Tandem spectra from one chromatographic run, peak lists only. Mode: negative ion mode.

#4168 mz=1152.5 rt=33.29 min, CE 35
"m/z (Th)","rel_int"
"1106.2","9999"

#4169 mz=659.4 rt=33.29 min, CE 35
"m/z (Th)","rel_int"
"599.3","9999"
"600.3","3110"
"612.7","304"

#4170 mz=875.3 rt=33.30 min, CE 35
"m/z (Th)","rel_int"
"668.2","1003"
"710.0","2219"
"727.9","9999"
"828.0","1256"
"828.8","7475"

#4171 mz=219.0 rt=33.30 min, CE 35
"m/z (Th)","rel_int"
"160.9","9999"
"162.0","555"
"175.0","360"

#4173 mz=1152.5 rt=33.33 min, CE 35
"m/z (Th)","rel_int"
"1106.2","9999"

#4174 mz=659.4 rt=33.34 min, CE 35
"m/z (Th)","rel_int"
"590.0","389"
"599.3","9999"
"600.3","3938"

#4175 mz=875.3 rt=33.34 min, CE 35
"m/z (Th)","rel_int"
"625.8","351"
"668.0","1024"
"710.1","1905"
"727.8","9999"
"828.3","2318"
"828.9","6459"

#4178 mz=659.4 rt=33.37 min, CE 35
"m/z (Th)","rel_int"
"599.3","9999"
"600.3","3227"

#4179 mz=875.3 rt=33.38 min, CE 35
"m/z (Th)","rel_int"
"625.7","510"
"668.2","831"
"710.1","2101"
"727.9","9999"
"828.2","1492"
"828.8","7319"

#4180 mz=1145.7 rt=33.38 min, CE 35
"m/z (Th)","rel_int"
"747.9","956"
"946.3","1774"
"974.3","772"
"976.4","795"
"1041.3","3281"
"1048.2","1487"
"1097.1","2057"
"1098.3","1116"
"1099.1","901"
"1106.2","1380"
"1107.3","4096"
"1108.3","9999"
"1109.3","2005"
"1110.4","995"

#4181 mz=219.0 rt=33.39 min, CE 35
"m/z (Th)","rel_int"
"160.9","9999"
"162.0","538"
"175.0","392"

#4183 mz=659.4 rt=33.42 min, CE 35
"m/z (Th)","rel_int"
"599.3","9999"
"600.3","3242"
"613.1","333"

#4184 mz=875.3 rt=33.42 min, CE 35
"m/z (Th)","rel_int"
"625.7","355"
"668.1","705"
"710.1","1926"
"727.8","9999"
"828.0","571"
"828.8","7143"

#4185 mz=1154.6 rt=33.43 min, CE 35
"m/z (Th)","rel_int"
"1048.4","897"
"1106.3","2043"
"1107.5","2002"
"1108.3","9999"

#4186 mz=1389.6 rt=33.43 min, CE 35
"m/z (Th)","rel_int"
"885.5","1503"
"1045.1","1409"
"1047.4","2346"
"1063.4","9999"
"1064.7","1616"
"1065.5","1351"
"1225.0","1764"
"1256.2","2060"
"1257.2","1637"
"1342.5","1578"
"1348.5","1473"
"1367.3","5395"
"1368.6","3252"
"1369.3","3447"

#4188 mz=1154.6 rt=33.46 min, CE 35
"m/z (Th)","rel_int"
"1048.3","728"
"1106.3","1110"
"1108.2","9999"

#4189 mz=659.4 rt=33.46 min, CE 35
"m/z (Th)","rel_int"
"592.0","307"
"599.4","9999"
"600.4","3401"

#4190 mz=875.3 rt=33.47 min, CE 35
"m/z (Th)","rel_int"
"625.7","608"
"668.1","1046"
"710.0","2671"
"727.2","1072"
"727.9","9999"
"828.7","9330"

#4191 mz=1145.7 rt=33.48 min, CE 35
"m/z (Th)","rel_int"
"748.0","484"
"946.3","2966"
"947.3","1121"
"976.4","2685"
"977.4","492"
"1041.2","1731"
"1048.3","2851"
"1049.3","847"
"1066.4","854"
"1099.0","574"
"1107.5","1166"
"1108.3","9999"
"1109.3","5102"
"1110.4","2135"

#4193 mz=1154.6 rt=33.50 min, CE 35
"m/z (Th)","rel_int"
"1048.3","893"
"1106.2","1001"
"1107.7","3232"
"1108.4","9999"

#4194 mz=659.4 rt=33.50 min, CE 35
"m/z (Th)","rel_int"
"599.3","9999"
"600.4","3552"

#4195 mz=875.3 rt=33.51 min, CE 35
"m/z (Th)","rel_int"
"625.8","430"
"668.1","787"
"710.1","2340"
"727.2","971"
"727.9","9999"
"827.8","537"
"828.8","9311"

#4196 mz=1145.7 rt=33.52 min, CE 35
"m/z (Th)","rel_int"
"946.3","3059"
"947.4","1188"
"976.2","1114"
"977.2","1258"
"1041.2","3203"
"1048.3","3506"
"1049.5","1066"
"1050.5","641"
"1099.1","1922"
"1106.2","643"
"1107.4","1498"
"1108.3","9999"
"1109.3","5390"
"1110.4","1450"

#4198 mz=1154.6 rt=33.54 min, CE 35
"m/z (Th)","rel_int"
"1048.4","784"
"1106.3","1014"
"1108.2","9999"

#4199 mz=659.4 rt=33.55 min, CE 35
"m/z (Th)","rel_int"
"599.4","9999"
"600.4","2641"

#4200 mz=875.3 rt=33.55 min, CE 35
"m/z (Th)","rel_int"
"625.9","600"
"668.1","887"
"710.1","2417"
"727.8","9999"
"828.2","1774"
"828.9","7514"

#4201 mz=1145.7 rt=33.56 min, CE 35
"m/z (Th)","rel_int"
"946.2","3283"
"947.4","1100"
"976.3","1589"
"1041.1","3471"
"1048.2","4184"
"1049.3","2422"
"1081.5","2099"
"1099.1","2341"
"1101.9","1008"
"1107.3","2925"
"1108.3","9999"
"1109.3","5556"
"1110.4","1012"
"1126.2","785"

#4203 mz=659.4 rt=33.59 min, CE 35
"m/z (Th)","rel_int"
"599.4","9999"
"600.3","3647"
"613.2","305"

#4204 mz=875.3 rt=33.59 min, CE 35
"m/z (Th)","rel_int"
"668.2","1004"
"710.1","2239"
"727.8","9999"
"828.7","7651"

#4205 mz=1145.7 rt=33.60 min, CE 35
"m/z (Th)","rel_int"
"946.2","2328"
"975.0","1083"
"976.3","1454"
"1041.2","9999"
"1048.4","2077"
"1049.4","2102"
"1081.3","2829"
"1097.3","1556"
"1098.7","2946"
"1099.3","1083"
"1102.6","1064"
"1108.4","7441"
"1109.5","1998"
"1126.1","974"

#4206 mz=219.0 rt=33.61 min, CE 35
"m/z (Th)","rel_int"
"160.9","9999"
"161.8","616"
"174.9","388"

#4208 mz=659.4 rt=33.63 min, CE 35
"m/z (Th)","rel_int"
"599.4","9999"
"600.4","3337"

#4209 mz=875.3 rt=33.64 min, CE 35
"m/z (Th)","rel_int"
"625.8","472"
"668.2","923"
"710.1","2413"
"727.8","9999"
"828.3","2481"
"829.0","6235"

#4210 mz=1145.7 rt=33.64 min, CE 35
"m/z (Th)","rel_int"
"917.0","941"
"1041.2","9999"
"1048.5","2120"
"1061.4","829"
"1067.6","909"
"1076.2","967"
"1081.4","2033"
"1097.2","3381"
"1098.0","1363"
"1098.9","4284"
"1107.2","1059"
"1108.2","3923"
"1109.5","2098"
"1127.2","806"

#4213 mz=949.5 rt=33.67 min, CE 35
"m/z (Th)","rel_int"
"607.3","783"
"625.3","396"
"751.3","2844"
"752.4","906"
"769.3","1345"
"770.4","416"
"787.3","9999"
"788.3","3425"
"913.3","737"
"931.2","1693"
"932.3","829"

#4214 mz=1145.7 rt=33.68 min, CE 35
"m/z (Th)","rel_int"
"885.5","1649"
"971.9","921"
"1041.1","9999"
"1048.5","925"
"1055.2","975"
"1065.4","995"
"1081.3","2475"
"1098.0","6542"
"1099.0","7646"
"1106.5","1854"
"1107.2","1266"
"1108.2","1191"
"1109.7","833"
"1124.1","861"

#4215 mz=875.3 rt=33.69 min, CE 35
"m/z (Th)","rel_int"
"625.9","478"
"668.2","1139"
"709.9","2135"
"727.8","9999"
"828.2","1315"
"828.8","7489"

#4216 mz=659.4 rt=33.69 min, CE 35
"m/z (Th)","rel_int"
"599.3","9999"
"600.3","3213"

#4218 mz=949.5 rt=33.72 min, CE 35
"m/z (Th)","rel_int"
"607.2","663"
"608.3","365"
"625.3","490"
"751.3","1867"
"752.3","854"
"769.3","1085"
"770.4","384"
"787.3","9999"
"788.4","3423"
"913.3","560"
"931.3","1942"
"932.2","597"

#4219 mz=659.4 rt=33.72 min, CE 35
"m/z (Th)","rel_int"
"599.3","9999"
"600.3","3872"
"613.0","314"

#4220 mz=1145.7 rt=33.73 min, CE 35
"m/z (Th)","rel_int"
"1008.2","1202"
"1041.1","9999"
"1064.8","2132"
"1076.8","1346"
"1081.3","1760"
"1097.2","4375"
"1098.6","6791"
"1099.2","5346"
"1107.4","1714"
"1108.3","1326"
"1109.3","1395"
"1125.0","3300"
"1126.3","1127"
"1132.4","1639"

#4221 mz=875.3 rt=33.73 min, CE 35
"m/z (Th)","rel_int"
"625.8","530"
"668.1","1120"
"710.0","2290"
"727.8","9999"
"828.7","7807"

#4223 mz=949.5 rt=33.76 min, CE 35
"m/z (Th)","rel_int"
"607.3","799"
"608.4","342"
"625.4","436"
"751.3","2778"
"752.2","1097"
"769.4","1116"
"770.5","419"
"787.3","9999"
"788.3","3110"
"913.3","384"
"931.4","1752"
"932.4","727"

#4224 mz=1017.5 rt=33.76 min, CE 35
"m/z (Th)","rel_int"
"971.2","9999"

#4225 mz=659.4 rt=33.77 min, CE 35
"m/z (Th)","rel_int"
"599.3","9999"
"600.3","3484"

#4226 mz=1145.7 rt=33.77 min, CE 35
"m/z (Th)","rel_int"
"949.3","595"
"971.3","851"
"972.4","729"
"1031.2","588"
"1041.3","9999"
"1048.4","828"
"1065.4","554"
"1081.1","800"
"1083.3","1052"
"1097.1","1670"
"1098.1","2988"
"1099.2","3867"
"1108.4","2403"
"1126.1","795"

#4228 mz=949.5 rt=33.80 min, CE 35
"m/z (Th)","rel_int"
"607.3","648"
"625.3","371"
"751.3","2805"
"752.3","1008"
"769.4","1053"
"770.4","325"
"787.4","9999"
"788.3","3081"
"913.2","611"
"931.3","1540"
"932.4","562"

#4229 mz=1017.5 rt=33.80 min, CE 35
"m/z (Th)","rel_int"
"971.2","9999"

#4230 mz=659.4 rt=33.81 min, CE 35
"m/z (Th)","rel_int"
"599.3","9999"
"600.4","2912"

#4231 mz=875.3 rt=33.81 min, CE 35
"m/z (Th)","rel_int"
"625.7","509"
"668.1","857"
"709.9","2531"
"727.8","9999"
"828.2","1016"
"828.9","7470"

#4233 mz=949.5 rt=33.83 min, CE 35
"m/z (Th)","rel_int"
"607.4","864"
"608.4","559"
"625.5","405"
"751.2","2710"
"752.2","1125"
"769.4","1261"
"770.5","446"
"787.3","9999"
"788.4","4116"
"913.3","566"
"914.4","349"
"931.3","1897"
"932.4","769"

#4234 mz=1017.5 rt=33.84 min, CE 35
"m/z (Th)","rel_int"
"971.3","9999"

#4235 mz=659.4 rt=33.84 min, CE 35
"m/z (Th)","rel_int"
"599.3","9999"
"600.3","3322"

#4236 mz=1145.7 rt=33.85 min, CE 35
"m/z (Th)","rel_int"
"971.5","551"
"1015.9","632"
"1041.3","9999"
"1076.3","729"
"1081.5","2079"
"1096.7","1105"
"1097.5","1897"
"1098.4","4514"
"1099.2","5722"
"1107.4","2717"
"1108.5","1554"
"1111.9","769"
"1124.9","728"
"1126.1","618"

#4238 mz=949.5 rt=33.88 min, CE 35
"m/z (Th)","rel_int"
"607.3","874"
"625.3","310"
"751.2","2844"
"752.3","926"
"769.3","1214"
"770.3","390"
"787.3","9999"
"788.4","3737"
"913.4","776"
"931.3","2140"
"932.4","1061"

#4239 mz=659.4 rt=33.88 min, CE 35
"m/z (Th)","rel_int"
"599.3","9999"
"600.4","3208"

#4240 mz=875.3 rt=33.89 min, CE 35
"m/z (Th)","rel_int"
"625.9","458"
"668.1","1299"
"710.0","2223"
"727.8","9999"
"828.1","1640"
"828.9","7421"

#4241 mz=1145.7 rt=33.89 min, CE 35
"m/z (Th)","rel_int"
"984.4","632"
"1041.3","7865"
"1049.4","1116"
"1059.3","1196"
"1081.5","751"
"1088.6","792"
"1097.4","2187"
"1098.8","9999"
"1100.0","2312"
"1104.9","960"
"1107.4","1584"
"1112.3","787"
"1122.7","1083"
"1128.6","691"

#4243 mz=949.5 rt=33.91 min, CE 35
"m/z (Th)","rel_int"
"589.4","301"
"607.3","1102"
"625.5","408"
"751.3","3103"
"752.3","968"
"769.3","982"
"770.3","487"
"787.3","9999"
"788.3","4077"
"913.2","814"
"931.4","2113"
"932.5","678"

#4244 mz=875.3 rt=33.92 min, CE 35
"m/z (Th)","rel_int"
"625.8","445"
"668.2","786"
"710.0","2702"
"727.8","9999"
"828.7","8632"

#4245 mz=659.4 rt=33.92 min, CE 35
"m/z (Th)","rel_int"
"599.3","9999"
"600.3","3623"

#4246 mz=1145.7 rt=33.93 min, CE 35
"m/z (Th)","rel_int"
"857.3","1406"
"920.5","833"
"974.3","1372"
"1041.3","9999"
"1042.4","1255"
"1069.6","1118"
"1081.4","3549"
"1086.9","741"
"1097.0","2434"
"1098.3","6015"
"1099.1","4609"
"1100.1","2250"
"1102.5","979"
"1121.0","1398"

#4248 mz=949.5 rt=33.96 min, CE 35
"m/z (Th)","rel_int"
"589.4","304"
"607.4","480"
"625.4","518"
"751.2","2389"
"752.3","948"
"769.4","945"
"770.3","307"
"787.3","9999"
"788.3","3879"
"913.3","843"
"914.3","364"
"931.3","1954"
"932.3","892"

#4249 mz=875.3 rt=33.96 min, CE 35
"m/z (Th)","rel_int"
"625.8","539"
"668.1","1205"
"710.0","2253"
"727.3","1092"
"727.9","9999"
"828.1","1011"
"828.8","8344"

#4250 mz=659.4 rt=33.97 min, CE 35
"m/z (Th)","rel_int"
"599.3","9999"
"600.3","3432"

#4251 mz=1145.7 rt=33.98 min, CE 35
"m/z (Th)","rel_int"
"532.9","1434"
"666.9","950"
"797.1","909"
"981.4","1132"
"1041.4","9999"
"1081.4","3601"
"1097.1","1063"
"1098.2","2051"
"1099.5","6562"
"1100.4","806"
"1106.7","1007"
"1107.6","893"
"1118.4","1034"
"1120.1","1236"

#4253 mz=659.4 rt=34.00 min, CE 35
"m/z (Th)","rel_int"
"599.3","9999"
"600.4","3645"

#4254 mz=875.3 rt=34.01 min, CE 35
"m/z (Th)","rel_int"
"625.8","346"
"668.1","736"
"710.0","2143"
"727.8","9999"
"828.1","853"
"828.7","7367"

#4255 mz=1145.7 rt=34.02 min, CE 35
"m/z (Th)","rel_int"
"542.0","989"
"640.4","891"
"1000.3","787"
"1041.3","9999"
"1052.8","849"
"1081.5","1200"
"1097.2","744"
"1098.4","1456"
"1099.1","6039"
"1099.7","1005"
"1109.1","925"
"1113.2","1510"
"1122.6","1629"
"1125.7","1339"

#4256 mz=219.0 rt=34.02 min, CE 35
"m/z (Th)","rel_int"
"160.9","9999"
"161.9","601"
"173.0","306"
"175.0","333"

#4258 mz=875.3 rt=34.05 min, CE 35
"m/z (Th)","rel_int"
"626.0","387"
"668.2","835"
"709.9","2712"
"727.8","9999"
"828.1","1618"
"828.9","7455"

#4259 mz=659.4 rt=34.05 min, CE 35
"m/z (Th)","rel_int"
"589.8","303"
"599.3","9999"
"600.3","3674"

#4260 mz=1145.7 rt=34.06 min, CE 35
"m/z (Th)","rel_int"
"857.0","1283"
"895.2","687"
"903.4","676"
"923.1","865"
"1041.2","9999"
"1074.0","1321"
"1081.4","3628"
"1083.4","1078"
"1085.4","1093"
"1091.1","1036"
"1098.3","4460"
"1099.2","2839"
"1100.3","1855"
"1108.0","1042"

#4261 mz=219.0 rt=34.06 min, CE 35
"m/z (Th)","rel_int"
"160.9","9999"
"161.9","607"
"174.9","343"

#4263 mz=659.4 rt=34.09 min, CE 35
"m/z (Th)","rel_int"
"599.3","9999"
"600.3","3562"

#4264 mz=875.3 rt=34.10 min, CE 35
"m/z (Th)","rel_int"
"625.9","806"
"668.2","1029"
"710.0","2286"
"727.3","1269"
"727.9","9999"
"828.1","1020"
"828.7","9687"

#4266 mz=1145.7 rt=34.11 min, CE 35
"m/z (Th)","rel_int"
"873.5","775"
"935.7","638"
"939.0","490"
"1009.1","570"
"1013.2","936"
"1027.6","506"
"1041.2","9999"
"1076.7","691"
"1081.2","588"
"1097.7","1338"
"1098.7","1535"
"1100.7","467"
"1120.5","1330"
"1122.7","591"

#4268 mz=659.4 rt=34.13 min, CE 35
"m/z (Th)","rel_int"
"599.3","9999"
"600.4","2837"

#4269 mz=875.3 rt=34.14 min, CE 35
"m/z (Th)","rel_int"
"625.7","488"
"668.1","1198"
"710.0","2413"
"727.8","9999"
"828.2","2376"
"828.9","7236"

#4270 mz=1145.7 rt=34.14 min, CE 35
"m/z (Th)","rel_int"
"405.2","621"
"531.1","369"
"714.8","403"
"857.5","489"
"900.3","483"
"1041.3","9999"
"1081.5","2159"
"1097.0","424"
"1098.0","676"
"1098.8","1351"
"1099.4","1698"
"1102.1","464"
"1113.6","434"
"1114.4","765"

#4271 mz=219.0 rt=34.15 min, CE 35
"m/z (Th)","rel_int"
"160.9","9999"
"162.0","535"
"175.0","370"

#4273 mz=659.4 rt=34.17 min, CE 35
"m/z (Th)","rel_int"
"599.4","9999"
"600.3","3359"
"613.3","341"

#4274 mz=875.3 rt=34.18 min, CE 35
"m/z (Th)","rel_int"
"625.8","518"
"668.1","931"
"710.0","2485"
"727.9","9999"
"828.7","8241"

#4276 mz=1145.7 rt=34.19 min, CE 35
"m/z (Th)","rel_int"
"794.4","949"
"921.0","1326"
"940.1","1052"
"981.2","702"
"1041.2","8774"
"1055.2","1224"
"1059.3","1509"
"1081.3","2595"
"1098.3","785"
"1099.0","9999"
"1107.1","1133"
"1111.1","1000"
"1120.9","1056"
"1125.3","1254"

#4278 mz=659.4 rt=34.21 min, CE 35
"m/z (Th)","rel_int"
"599.3","9999"
"600.4","3100"

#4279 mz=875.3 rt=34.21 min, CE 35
"m/z (Th)","rel_int"
"625.9","395"
"668.0","1056"
"710.1","2483"
"727.2","623"
"727.8","9999"
"828.0","732"
"828.7","8681"

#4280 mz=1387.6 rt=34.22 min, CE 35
"m/z (Th)","rel_int"
"1224.6","931"
"1225.6","908"
"1252.7","1070"
"1255.5","1076"
"1341.1","801"
"1343.1","609"
"1346.4","9750"
"1347.3","4680"
"1348.4","9999"
"1349.6","731"
"1365.4","3296"
"1366.4","2330"
"1367.4","1909"
"1368.4","1273"

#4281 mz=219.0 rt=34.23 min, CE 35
"m/z (Th)","rel_int"
"160.8","9999"
"161.9","459"

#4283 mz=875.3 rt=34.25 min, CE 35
"m/z (Th)","rel_int"
"625.6","329"
"668.1","969"
"710.0","1660"
"727.8","9999"
"828.1","997"
"828.7","6996"

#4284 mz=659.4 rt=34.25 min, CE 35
"m/z (Th)","rel_int"
"599.3","9999"
"600.3","3296"

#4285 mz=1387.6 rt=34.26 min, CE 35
"m/z (Th)","rel_int"
"1223.2","1638"
"1225.4","817"
"1252.7","731"
"1255.4","1240"
"1264.0","683"
"1346.4","9999"
"1347.4","6240"
"1348.5","4494"
"1349.5","2585"
"1350.6","1308"
"1365.5","1527"
"1366.4","1714"
"1367.4","3715"
"1368.5","2488"
